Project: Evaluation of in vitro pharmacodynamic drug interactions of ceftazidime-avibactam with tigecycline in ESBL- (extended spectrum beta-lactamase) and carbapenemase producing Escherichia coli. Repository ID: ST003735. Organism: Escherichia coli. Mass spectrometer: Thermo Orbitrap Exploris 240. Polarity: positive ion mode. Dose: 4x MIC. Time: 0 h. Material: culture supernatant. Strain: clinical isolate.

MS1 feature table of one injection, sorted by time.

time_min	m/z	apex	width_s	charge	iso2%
14.44	190.618	1.8e6	7	-	-
14.44	447.230	1.1e6	6	1	-
14.45	590.806	9.7e5	15	2	-
14.47	72.081	5.9e6	6	-	-
14.47	246.156	5.6e5	7	-	-
14.47	577.282	5.0e5	6	1	-
14.48	199.131	5.2e6	9	2	-
14.48	391.193	2.1e6	9	1	-
14.48	120.081	1.4e6	66	-	-
14.48	322.708	1.3e6	8	2	-
14.48	319.172	1.2e6	6	1	-
14.48	269.161	9.2e5	12	-	-
14.48	699.851	7.0e5	12	2	-
14.50	86.096	5.2e6	12	-	-
14.50	360.199	2.9e6	6	1	-
14.50	793.503	6.2e5	6	1	-
14.50	613.329	6.0e5	12	1	-
14.50	419.237	5.5e5	7	1	-
14.51	190.618	2.9e6	6	2	-
14.53	208.652	3.5e6	10	2	-
14.53	89.107	6.5e5	9	-	-
14.53	276.144	5.8e5	6	-	-
14.55	84.081	1.2e6	13	-	-
14.55	397.242	9.9e5	4	-	-
14.56	551.303	2.2e6	5	1	-
14.56	314.098	1.6e6	9	1	-
14.56	607.315	6.3e5	5	-	-
14.58	305.158	1.6e6	6	-	-
14.58	277.152	1.1e6	6	-	-
14.58	259.129	9.0e5	6	-	-
14.58	251.166	8.0e5	8	2	-
14.58	298.137	5.7e5	8	-	-
14.58	547.246	5.2e5	6	1	-
14.58	84.079	5.1e5	7	-	-
14.59	266.166	1.2e6	15	-	-
14.59	531.324	9.8e5	15	1	-
14.59	361.183	5.7e5	7	-	-
14.62	222.656	7.0e5	7	2	-
14.64	218.150	4.4e6	6	1	-
14.64	100.076	9.0e5	376	-	-
